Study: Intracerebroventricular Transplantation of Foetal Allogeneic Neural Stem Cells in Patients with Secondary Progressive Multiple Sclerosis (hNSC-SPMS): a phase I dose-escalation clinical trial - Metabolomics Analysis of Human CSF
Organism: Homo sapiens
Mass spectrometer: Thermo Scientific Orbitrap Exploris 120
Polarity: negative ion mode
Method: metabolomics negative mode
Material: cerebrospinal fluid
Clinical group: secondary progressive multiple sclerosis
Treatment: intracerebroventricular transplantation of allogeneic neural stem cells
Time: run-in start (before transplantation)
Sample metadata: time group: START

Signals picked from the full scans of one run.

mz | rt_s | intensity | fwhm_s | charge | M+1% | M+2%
113.0244 | 117 | 1.1e5 | 19 | - | - | -
377.0036 | 117 | 9.6e4 | 2 | - | - | -
135.0425 | 117 | 9.6e4 | 19 | - | - | -
359.1872 | 117 | 9.3e4 | 3 | - | - | -
155.0714 | 117 | 9.1e4 | 2 | - | - | -
181.0870 | 117 | 7.7e4 | 5 | - | - | -
112.0153 | 117 | 7.6e4 | 1 | - | - | -
717.6925 | 117 | 6.1e4 | 3 | - | - | -
207.1058 | 117 | 8.0e5 | 7 | 1 | 11 | -
138.0197 | 117 | 2.1e5 | 2 | - | - | -
295.0860 | 117 | 1.9e5 | 6 | - | - | -
171.1391 | 117 | 1.2e5 | 15 | - | - | -
163.0400 | 117 | 8.7e4 | 6 | - | - | -
312.7312 | 117 | 8.3e4 | 7 | - | - | -
165.8374 | 117 | 8.2e4 | 3 | - | - | -
128.0046 | 117 | 6.8e4 | 3 | - | - | -
595.1189 | 117 | 6.1e4 | 1 | - | - | -
143.1078 | 117 | 7.1e5 | 1 | - | - | -
168.0302 | 117 | 2.7e5 | 2 | - | - | -
271.1551 | 117 | 1.7e5 | 2 | - | - | -
345.0499 | 117 | 1.5e5 | 9 | - | - | -
593.1223 | 117 | 1.2e5 | 13 | - | - | -
167.8366 | 117 | 1.1e5 | 2 | - | - | -
127.8973 | 117 | 8.0e4 | 9 | - | - | -
237.0984 | 117 | 1.1e6 | 10 | - | - | -
222.1211 | 117 | 8.0e5 | 12 | - | - | -
91.0220 | 117 | 2.7e5 | 1 | - | - | -
283.1039 | 117 | 2.5e5 | 11 | - | - | -
323.1686 | 117 | 1.7e5 | 2 | - | - | -
401.2180 | 117 | 9.0e4 | 2 | - | - | -
162.1037 | 117 | 8.7e4 | 5 | - | - | -
355.1762 | 117 | 6.2e4 | 3 | - | - | -
359.0655 | 118 | 4.2e5 | 9 | 1 | 16 | -
235.0647 | 118 | 1.9e5 | 1 | - | - | -
335.0213 | 118 | 1.1e5 | 4 | - | - | -
273.0751 | 118 | 1.1e5 | 9 | - | - | -
261.0804 | 118 | 7.4e4 | 3 | - | - | -
301.0601 | 118 | 1.2e6 | 1 | - | - | -
393.1717 | 118 | 4.2e5 | 1 | - | - | -
150.9888 | 118 | 3.5e5 | 1 | - | - | -
379.1561 | 118 | 3.0e5 | 1 | - | - | -
226.9869 | 118 | 2.5e5 | 1 | - | - | -
302.0593 | 118 | 1.9e5 | 2 | - | - | -
329.2334 | 118 | 1.2e5 | 3 | - | - | -
395.1511 | 118 | 1.0e5 | 1 | - | - | -
256.1919 | 118 | 9.5e4 | 1 | - | - | -
396.1464 | 118 | 9.1e4 | 1 | - | - | -
163.8403 | 118 | 8.1e4 | 2 | - | - | -
183.0125 | 118 | 6.1e4 | 2 | - | - | -
279.1636 | 118 | 8.7e5 | 1 | 1 | 12 | -
369.1272 | 118 | 2.8e5 | 1 | - | - | -
329.1759 | 118 | 1.0e5 | 1 | - | - | -
655.1592 | 118 | 8.2e4 | 12 | - | - | -
212.1292 | 118 | 7.1e4 | 1 | - | - | -
299.0265 | 118 | 9.9e5 | 1 | - | - | -
339.1811 | 118 | 1.3e5 | 1 | - | - | -
216.8303 | 118 | 7.3e4 | 4 | - | - | -
297.2071 | 118 | 6.8e4 | 2 | - | - | -
310.7333 | 118 | 6.2e4 | 3 | - | - | -
305.2156 | 119 | 9.2e5 | 1 | 1 | 16 | -
207.1058 | 119 | 7.7e5 | 6 | - | - | -
225.7959 | 119 | 4.7e5 | 11 | - | - | -
214.8329 | 119 | 1.8e5 | 6 | - | - | -
227.2017 | 119 | 1.2e5 | 11 | - | - | -
171.8319 | 119 | 8.1e4 | 3 | - | - | -
161.1004 | 119 | 9.8e5 | 6 | - | - | -
223.7983 | 119 | 9.0e5 | 9 | - | - | -
221.8005 | 119 | 7.8e5 | 10 | - | - | -
212.8347 | 119 | 1.9e5 | 6 | - | - | -
253.0754 | 119 | 1.7e5 | 1 | - | - | -
433.1405 | 119 | 1.3e5 | 1 | - | - | -
277.1806 | 119 | 1.2e5 | 1 | - | - | -
337.1845 | 119 | 1.2e5 | 2 | - | - | -
330.2917 | 119 | 8.4e4 | 8 | - | - | -
179.0563 | 119 | 2.2e5 | 2 | - | - | -
167.8366 | 119 | 1.6e5 | 2 | - | - | -
156.0666 | 119 | 1.3e5 | 2 | - | - | -
332.1738 | 119 | 1.0e5 | 2 | - | - | -
190.0510 | 119 | 9.3e4 | 1 | - | - | -
191.0563 | 119 | 8.3e4 | 3 | - | - | -
314.7289 | 119 | 6.4e4 | 5 | - | - | -
150.0019 | 119 | 4.4e5 | 2 | - | - | -
147.9465 | 119 | 3.4e5 | 11 | - | - | -
407.1873 | 119 | 3.3e5 | 1 | 1 | 23 | -
383.1429 | 119 | 2.8e5 | 1 | 1 | 21 | -
521.1372 | 119 | 2.6e5 | 20 | - | - | -
129.0921 | 119 | 2.5e5 | 2 | - | - | -
149.9448 | 119 | 1.5e5 | 12 | - | - | -
443.0656 | 119 | 1.4e5 | 1 | - | - | -
410.1620 | 119 | 9.3e4 | 1 | - | - | -
255.1602 | 119 | 8.2e4 | 7 | - | - | -
409.1666 | 119 | 6.8e4 | 1 | - | - | -
208.1056 | 119 | 6.7e4 | 4 | - | - | -
297.1688 | 119 | 6.5e4 | 2 | - | - | -
149.0608 | 120 | 1.3e6 | 2 | 1 | 10 | -
397.2266 | 120 | 9.9e5 | 1 | - | - | -
257.1758 | 120 | 3.9e5 | 2 | 1 | 18 | -
66.0098 | 120 | 1.1e5 | 78 | - | - | -
239.0233 | 120 | 9.8e4 | 1 | - | - | -
573.3294 | 120 | 8.2e4 | 1 | - | - | -
199.1340 | 120 | 5.7e5 | 2 | 1 | 11 | -
323.1901 | 120 | 2.7e5 | 1 | - | - | -
462.1156 | 120 | 2.3e5 | 19 | - | - | -
227.7936 | 120 | 1.5e5 | 8 | - | - | -
269.2123 | 120 | 1.1e5 | 3 | - | - | -
269.1758 | 120 | 1.0e5 | 2 | - | - | -
171.8316 | 120 | 8.4e4 | 3 | - | - | -
355.0106 | 120 | 9.3e5 | 1 | - | - | -
318.0361 | 120 | 8.8e5 | 1 | - | - | -
161.0458 | 120 | 7.8e5 | 1 | - | - | -
319.0339 | 120 | 6.6e5 | 1 | - | - | -
178.0769 | 120 | 5.9e5 | 1 | - | - | -
275.1141 | 120 | 5.3e5 | 2 | 1 | 14 | -
261.0984 | 120 | 5.3e5 | 2 | - | - | -
354.0125 | 120 | 3.6e5 | 1 | - | - | -
380.0326 | 120 | 3.3e5 | 1 | - | - | -
321.1196 | 120 | 2.9e5 | 2 | - | - | -
415.2338 | 120 | 2.0e5 | 2 | - | - | -
431.0322 | 120 | 9.1e4 | 3 | - | - | -
805.3803 | 120 | 9.1e4 | 2 | 3 | 135 | -
311.0909 | 120 | 8.7e4 | 1 | - | - | -
523.1345 | 120 | 7.6e4 | 5 | - | - | -
409.2362 | 121 | 2.5e5 | 1 | - | - | -
347.0110 | 121 | 1.6e5 | 1 | - | - | -
389.1817 | 121 | 9.6e4 | 1 | - | - | -
381.0306 | 121 | 8.7e4 | 2 | - | - | -
723.0209 | 121 | 8.5e4 | 1 | - | - | -
111.0452 | 121 | 8.4e4 | 8 | - | - | -
211.1340 | 121 | 8.2e4 | 7 | - | - | -
367.0294 | 121 | 7.8e4 | 2 | - | - | -
708.3488 | 121 | 6.8e5 | 1 | 3 | 138 | -
302.0050 | 121 | 3.4e5 | 1 | - | - | -
403.1967 | 121 | 2.6e5 | 2 | - | - | -
303.0025 | 121 | 2.1e5 | 1 | - | - | -
336.9826 | 121 | 1.9e5 | 1 | - | - | -
303.1814 | 121 | 8.0e4 | 2 | - | - | -
426.1872 | 121 | 7.5e4 | 4 | - | - | -
445.2959 | 121 | 2.7e5 | 1 | - | - | -
421.2029 | 121 | 2.0e5 | 1 | - | - | -
397.1584 | 121 | 1.6e5 | 1 | - | - | -
291.1600 | 121 | 1.2e5 | 2 | - | - | -
307.1947 | 121 | 5.8e5 | 2 | 1 | 15 | -
237.0440 | 121 | 4.8e5 | 1 | - | - | -
335.1173 | 121 | 3.9e5 | 1 | - | - | -
358.9932 | 121 | 1.4e5 | 2 | - | - | -
449.0433 | 121 | 7.0e4 | 4 | - | - | -
238.0436 | 121 | 6.4e4 | 2 | - | - | -
337.2056 | 122 | 8.9e5 | 1 | - | - | -
300.0257 | 122 | 5.7e5 | 2 | - | - | -
316.0746 | 122 | 4.6e5 | 1 | - | - | -
259.1191 | 122 | 3.5e5 | 1 | - | - | -
335.1353 | 122 | 3.3e5 | 2 | - | - | -
285.1707 | 122 | 2.7e5 | 2 | - | - | -
167.0201 | 122 | 2.7e5 | 1 | - | - | -
309.1705 | 122 | 2.6e5 | 1 | - | - | -
291.0313 | 122 | 2.3e5 | 1 | - | - | -
277.1297 | 122 | 2.2e5 | 1 | - | - | -
167.8366 | 122 | 2.2e5 | 2 | - | - | -
302.0592 | 122 | 2.0e5 | 1 | - | - | -
303.0570 | 122 | 1.9e5 | 1 | - | - | -
435.2516 | 122 | 1.4e5 | 1 | - | - | -
269.0339 | 122 | 8.3e4 | 2 | - | - | -
366.2219 | 122 | 6.8e5 | 5 | - | - | -
270.2075 | 122 | 4.8e5 | 1 | - | - | -
146.9660 | 122 | 2.6e5 | 13 | - | - | -
183.1027 | 122 | 1.0e5 | 4 | - | - | -
473.2827 | 122 | 1.0e6 | 1 | - | - | -
374.0440 | 122 | 8.1e5 | 2 | - | - | -
375.0419 | 122 | 6.0e5 | 2 | 1 | 18 | -
277.1445 | 122 | 5.3e5 | 1 | 1 | 17 | -
427.0325 | 122 | 3.9e5 | 2 | 1 | 29 | 55
311.1173 | 122 | 2.9e5 | 7 | - | - | -
158.0612 | 122 | 2.7e5 | 1 | - | - | -
175.0764 | 122 | 2.4e5 | 2 | - | - | -
391.0557 | 122 | 1.8e5 | 1 | - | - | -
347.2074 | 122 | 7.4e4 | 1 | - | - | -
251.1140 | 122 | 7.2e4 | 6 | - | - | -
427.1821 | 122 | 6.7e4 | 2 | - | - | -
165.8374 | 122 | 6.5e4 | 3 | - | - | -
417.2106 | 122 | 7.7e5 | 1 | - | - | -
381.2316 | 122 | 5.4e5 | 1 | - | - | -
367.2618 | 122 | 5.2e5 | 5 | 1 | 18 | -
429.1801 | 122 | 2.9e5 | 4 | - | - | -
418.3255 | 122 | 1.5e5 | 9 | - | - | -
152.0354 | 122 | 1.4e5 | 3 | - | - | -
444.1423 | 122 | 1.3e5 | 5 | - | - | -
870.6783 | 122 | 8.6e4 | 4 | - | - | -
455.0489 | 122 | 8.0e4 | 1 | - | - | -
368.2188 | 122 | 7.4e4 | 3 | - | - | -
165.0557 | 122 | 6.8e4 | 3 | - | - | -
94.9806 | 122 | 6.2e4 | 1 | - | - | -
163.0765 | 123 | 1.1e6 | 1 | 1 | 10 | -
321.2106 | 123 | 5.0e5 | 1 | - | - | -
270.0785 | 123 | 4.1e5 | 1 | - | - | -
180.9568 | 123 | 3.7e5 | 9 | - | - | -
329.2882 | 123 | 3.2e5 | 9 | - | - | -
182.9549 | 123 | 1.8e5 | 8 | - | - | -
433.0120 | 123 | 1.5e5 | 2 | - | - | -
191.0714 | 123 | 1.4e5 | 4 | - | - | -
136.9669 | 123 | 1.1e5 | 6 | - | - | -
243.1601 | 123 | 1.1e5 | 1 | - | - | -
422.1489 | 123 | 6.1e4 | 3 | - | - | -
275.1140 | 123 | 1.2e6 | 1 | 1 | 11 | -
215.1653 | 123 | 8.8e5 | 1 | - | - | -
335.1353 | 123 | 2.9e5 | 1 | - | - | -
283.0495 | 123 | 2.7e5 | 1 | - | - | -
155.0018 | 123 | 1.9e5 | 16 | - | - | -
160.0377 | 123 | 1.3e5 | 8 | - | - | -
68.9958 | 123 | 1.0e5 | 9 | - | - | -
276.1133 | 123 | 1.0e5 | 2 | - | - | -
219.1026 | 123 | 7.6e4 | 4 | - | - | -
226.8013 | 123 | 7.2e4 | 4 | - | - | -
447.1683 | 123 | 7.2e4 | 3 | - | - | -
255.0546 | 123 | 1.2e6 | 1 | - | - | -
357.0137 | 123 | 6.8e5 | 1 | 1 | 21 | 18
469.2828 | 123 | 3.6e5 | 4 | - | - | -
256.0541 | 123 | 1.8e5 | 2 | - | - | -
239.0234 | 123 | 1.3e5 | 2 | - | - | -
112.9225 | 123 | 9.0e4 | 5 | - | - | -
261.9846 | 123 | 8.7e4 | 13 | - | - | -
314.0825 | 123 | 8.1e4 | 2 | - | - | -
271.8877 | 123 | 6.8e4 | 9 | - | - | -
489.2777 | 124 | 4.6e5 | 1 | - | - | -
379.0502 | 124 | 4.3e5 | 2 | 1 | 41 | -
245.8450 | 124 | 3.1e5 | 3 | - | - | -
871.6911 | 124 | 3.0e5 | 6 | - | - | -
306.0307 | 124 | 2.0e5 | 1 | - | - | -
335.2262 | 124 | 1.6e5 | 2 | - | - | -
284.2676 | 124 | 1.5e5 | 9 | - | - | -
383.0453 | 124 | 1.4e5 | 2 | - | - | -
397.0607 | 124 | 1.3e5 | 2 | - | - | -
241.2173 | 124 | 1.3e5 | 11 | - | - | -
503.1625 | 124 | 9.5e4 | 5 | - | - | -
241.0024 | 124 | 9.5e4 | 1 | - | - | -
594.1230 | 124 | 8.7e4 | 9 | - | - | -
445.1383 | 124 | 8.2e4 | 7 | - | - | -
307.0284 | 124 | 7.6e4 | 1 | - | - | -
305.0315 | 124 | 1.1e6 | 1 | - | - | -
352.0332 | 124 | 8.7e5 | 2 | 1 | 9 | 44
631.1229 | 124 | 8.2e5 | 1 | - | - | -
378.0532 | 124 | 7.8e5 | 2 | - | - | -
291.0159 | 124 | 7.7e5 | 1 | - | - | -
247.8430 | 124 | 3.9e5 | 3 | - | - | -
846.6228 | 124 | 3.4e5 | 6 | 1 | 54 | -
355.0283 | 124 | 3.3e5 | 1 | - | - | -
177.0557 | 124 | 3.2e5 | 2 | - | - | -
487.2551 | 124 | 2.1e5 | 1 | - | - | -
371.0657 | 124 | 2.0e5 | 1 | - | - | -
390.2948 | 124 | 2.0e5 | 10 | - | - | -
395.2467 | 124 | 1.8e5 | 1 | - | - | -
329.2334 | 124 | 1.6e5 | 1 | - | - | -
429.0504 | 124 | 1.5e5 | 2 | - | - | -
285.2072 | 124 | 1.1e5 | 6 | - | - | -
138.9651 | 124 | 1.1e5 | 6 | - | - | -
319.0515 | 124 | 1.0e5 | 1 | - | - | -
745.1375 | 124 | 1.0e5 | 12 | - | - | -
74.9902 | 124 | 9.9e4 | 1 | - | - | -
155.8742 | 124 | 9.5e4 | 6 | - | - | -
843.6594 | 124 | 7.7e4 | 5 | - | - | -
832.6070 | 124 | 7.6e4 | 6 | - | - | -
497.1288 | 124 | 7.2e4 | 5 | - | - | -
327.2178 | 124 | 6.6e4 | 5 | - | - | -
237.1496 | 124 | 1.1e6 | 2 | 1 | 17 | -
401.3021 | 124 | 1.0e6 | 1 | 1 | 29 | 8
229.1808 | 124 | 8.1e5 | 1 | - | - | -
134.8661 | 124 | 5.5e5 | 9 | - | - | -
417.3222 | 124 | 5.3e5 | 13 | - | - | -
473.4031 | 124 | 2.8e5 | 2 | 1 | 37 | -
387.2864 | 124 | 2.4e5 | 1 | - | - | -
253.2173 | 124 | 2.0e5 | 7 | - | - | -
174.8871 | 124 | 1.7e5 | 4 | - | - | -
467.2323 | 124 | 1.7e5 | 3 | - | - | -
305.1758 | 124 | 1.6e5 | 2 | - | - | -
211.0950 | 124 | 1.2e5 | 2 | - | - | -
224.8035 | 124 | 1.1e5 | 7 | - | - | -
269.8894 | 124 | 1.1e5 | 3 | - | - | -
819.5949 | 124 | 8.4e4 | 4 | - | - | -
804.6122 | 124 | 8.4e4 | 6 | - | - | -
121.9441 | 124 | 7.7e4 | 7 | - | - | -
593.3730 | 124 | 7.6e4 | 4 | - | - | -
191.1077 | 124 | 7.3e4 | 3 | - | - | -
143.9914 | 124 | 7.1e4 | 6 | - | - | -
305.0671 | 124 | 8.7e5 | 1 | - | - | -
237.0440 | 124 | 7.0e5 | 1 | - | - | -
283.2643 | 124 | 7.0e5 | 11 | - | - | -
341.0437 | 124 | 5.0e5 | 1 | - | - | -
189.0921 | 124 | 4.1e5 | 2 | - | - | -
156.9123 | 124 | 2.9e5 | 5 | - | - | -
177.0921 | 124 | 2.0e5 | 3 | - | - | -
65.0145 | 124 | 1.9e5 | 5 | - | - | -
872.6944 | 124 | 1.3e5 | 6 | - | - | -
479.1180 | 124 | 1.0e5 | 5 | - | - | -
893.1557 | 124 | 8.4e4 | 4 | - | - | -
150.0092 | 124 | 7.6e4 | 2 | - | - | -
277.1108 | 124 | 7.1e4 | 2 | - | - | -
671.1173 | 124 | 7.0e4 | 4 | - | - | -
293.1758 | 125 | 2.7e5 | 2 | - | - | -
215.0514 | 125 | 2.1e5 | 1 | - | - | -
94.9251 | 125 | 1.6e5 | 4 | - | - | -
281.2486 | 125 | 1.6e5 | 4 | - | - | -
501.1106 | 125 | 1.1e5 | 2 | - | - | -
381.1953 | 125 | 9.5e4 | 3 | - | - | -
87.0452 | 125 | 8.6e4 | 2 | - | - | -
412.9984 | 125 | 8.0e4 | 2 | - | - | -
447.0640 | 125 | 7.6e4 | 5 | - | - | -
98.9068 | 125 | 6.8e4 | 10 | - | - | -
361.0632 | 125 | 1.2e6 | 2 | 1 | 19 | 15
301.0058 | 125 | 8.0e5 | 1 | - | - | -
213.1496 | 125 | 6.5e5 | 2 | 1 | 13 | -
271.1915 | 125 | 4.9e5 | 1 | - | - | -
302.0053 | 125 | 1.8e5 | 3 | - | - | -
283.1915 | 125 | 1.5e5 | 2 | - | - | -
155.1078 | 125 | 1.4e5 | 3 | - | - | -
525.2013 | 125 | 1.4e5 | 4 | - | - | -
869.6751 | 125 | 1.3e5 | 5 | - | - | -
201.9062 | 125 | 1.2e5 | 5 | - | - | -
715.1256 | 125 | 1.1e5 | 3 | - | - | -
431.2277 | 125 | 1.0e5 | 2 | - | - | -
451.0227 | 125 | 9.7e4 | 1 | - | - | -
421.0299 | 125 | 8.5e4 | 1 | - | - | -
895.1549 | 125 | 7.9e4 | 3 | - | - | -
669.1748 | 125 | 7.9e4 | 8 | - | - | -
306.2013 | 125 | 6.8e5 | 5 | - | - | -
470.2611 | 125 | 6.6e5 | 4 | - | - | -
300.0258 | 125 | 3.7e5 | 2 | - | - | -
375.0787 | 125 | 3.4e5 | 1 | - | - | -
444.2453 | 125 | 2.6e5 | 2 | - | - | -
596.1025 | 125 | 2.1e5 | 2 | - | - | -
301.0232 | 125 | 2.1e5 | 2 | - | - | -
449.2947 | 125 | 2.1e5 | 2 | 1 | 28 | 61
313.0421 | 125 | 1.9e5 | 2 | - | - | -
465.3075 | 125 | 1.5e5 | 5 | - | - | -
118.9269 | 125 | 1.3e5 | 6 | - | - | -
408.2689 | 125 | 1.2e5 | 5 | - | - | -
249.8406 | 125 | 1.2e5 | 3 | - | - | -
803.1967 | 125 | 1.1e5 | 11 | - | - | -
359.2623 | 125 | 1.0e5 | 3 | - | - | -
441.2629 | 125 | 1.0e5 | 2 | - | - | -
342.1776 | 125 | 9.6e4 | 6 | - | - | -
393.1045 | 125 | 7.6e4 | 5 | - | - | -
822.5776 | 125 | 7.4e4 | 1 | - | - | -
405.2675 | 125 | 7.2e4 | 2 | - | - | -
389.2921 | 125 | 1.0e6 | 11 | - | - | -
157.1234 | 125 | 5.5e5 | 1 | - | - | -
519.3907 | 125 | 4.7e5 | 5 | 1 | 34 | -
383.1748 | 125 | 4.4e5 | 8 | - | - | -
443.1959 | 125 | 3.5e5 | 8 | 1 | 23 | -
167.8367 | 125 | 3.4e5 | 4 | - | - | -
392.3094 | 125 | 3.3e5 | 5 | - | - | -
357.2283 | 125 | 3.0e5 | 2 | - | - | -
357.1227 | 125 | 2.8e5 | 2 | - | - | -
917.4786 | 125 | 2.7e5 | 2 | 2 | 77 | -
366.1635 | 125 | 2.4e5 | 5 | 1 | 31 | -
454.2744 | 125 | 1.8e5 | 6 | - | - | -
205.0870 | 125 | 1.6e5 | 2 | - | - | -
743.1392 | 125 | 1.5e5 | 6 | 1 | 66 | -
820.6071 | 125 | 1.5e5 | 6 | 1 | 74 | -
669.1205 | 125 | 1.4e5 | 4 | 1 | 69 | -
403.3247 | 125 | 1.4e5 | 4 | - | - | -
392.3173 | 125 | 1.3e5 | 5 | - | - | -
729.1415 | 125 | 1.2e5 | 5 | - | - | -
138.8602 | 125 | 1.2e5 | 5 | - | - | -
343.2674 | 125 | 1.1e5 | 4 | - | - | -
469.2924 | 125 | 1.1e5 | 6 | - | - | -
527.2532 | 125 | 1.0e5 | 4 | - | - | -
287.2229 | 125 | 9.4e4 | 5 | - | - | -
435.2783 | 125 | 9.2e4 | 3 | - | - | -
449.3123 | 125 | 8.6e4 | 2 | - | - | -
761.5812 | 125 | 8.5e4 | 7 | - | - | -
549.2898 | 125 | 7.4e4 | 6 | - | - | -
510.3646 | 125 | 6.7e4 | 2 | - | - | -
355.1068 | 125 | 6.6e4 | 2 | - | - | -
701.5942 | 125 | 6.5e4 | 2 | - | - | -
447.1738 | 125 | 6.4e4 | 2 | - | - | -
377.0581 | 126 | 6.9e5 | 1 | - | - | -
367.0293 | 126 | 6.0e5 | 1 | - | - | -
391.0736 | 126 | 5.8e5 | 1 | - | - | -
671.1001 | 126 | 5.5e5 | 2 | 1 | 51 | 40
417.3406 | 126 | 5.0e5 | 5 | 1 | 29 | -
335.1173 | 126 | 4.5e5 | 1 | - | - | -
403.2886 | 126 | 4.3e5 | 5 | 1 | 27 | -
411.1697 | 126 | 4.1e5 | 2 | 1 | 18 | -
352.2066 | 126 | 3.7e5 | 2 | - | - | -
306.1968 | 126 | 3.5e5 | 6 | 1 | 23 | -
343.1709 | 126 | 3.2e5 | 5 | - | - | -
256.2363 | 126 | 2.3e5 | 14 | - | - | -
405.3042 | 126 | 1.7e5 | 5 | - | - | -
315.2177 | 126 | 1.0e5 | 2 | - | - | -
511.3589 | 126 | 1.0e5 | 4 | - | - | -
857.6750 | 126 | 8.8e4 | 6 | - | - | -
445.2390 | 126 | 4.8e5 | 5 | - | - | -
371.1382 | 126 | 4.7e5 | 9 | - | - | -
379.2162 | 127 | 1.2e6 | 2 | - | - | -
136.8632 | 127 | 5.4e5 | 9 | - | - | -
387.0972 | 127 | 1.2e6 | 2 | - | - | -
301.0059 | 127 | 1.1e6 | 2 | - | - | -
545.2643 | 127 | 7.6e5 | 2 | - | - | -
353.0313 | 127 | 6.3e5 | 2 | - | - | -
429.0296 | 127 | 6.0e5 | 1 | - | - | -
120.0315 | 127 | 5.8e5 | 2 | - | - | -
